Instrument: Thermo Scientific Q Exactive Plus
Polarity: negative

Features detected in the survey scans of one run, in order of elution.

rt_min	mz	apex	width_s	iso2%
8.32	431.2119	2.0e5	3	-
8.33	473.2780	5.6e5	5	5
8.33	355.1044	4.9e5	4	-
8.33	203.1295	2.1e5	4	-
8.33	325.1416	1.1e5	3	-
8.33	837.4843	1.3e5	8	13
8.35	385.1515	6.2e5	3	-
8.35	269.0464	4.0e5	3	-
8.35	238.0783	3.2e5	20	-
8.35	313.0762	2.6e5	3	-
8.36	283.1196	1.9e5	4	-
8.36	229.0818	1.2e5	6	-
8.37	575.2724	4.0e5	3	-
8.38	867.5331	8.8e5	3	13
8.38	521.3611	2.9e5	3	6
8.38	484.1296	1.5e5	3	-
8.39	347.1146	4.9e5	3	-
8.39	431.1570	3.2e5	3	-
8.39	960.5630	1.9e5	3	18
8.39	385.2467	1.3e5	3	-
8.40	306.1204	2.3e5	5	-
8.40	265.1065	1.2e5	5	-
8.41	323.1509	3.6e5	4	-
8.41	331.0833	1.1e5	3	-
8.44	957.5523	3.9e5	7	16
8.44	299.0571	1.2e5	4	-
8.44	146.9663	4.6e5	63	-
8.44	417.1601	2.4e5	4	-
8.44	486.2546	2.0e5	3	-
8.44	545.2597	1.3e5	3	-
8.46	431.2122	2.4e5	3	-
8.46	445.1367	1.4e5	4	-
8.46	173.1188	1.4e5	4	-
8.47	677.2835	2.4e5	4	9
8.47	303.1394	1.4e5	4	-
8.47	560.2677	1.2e5	3	-
8.47	366.1351	1.1e5	3	-
8.48	236.0395	3.8e5	4	4
8.48	535.3769	2.1e5	3	-
8.48	881.5135	1.1e5	8	15
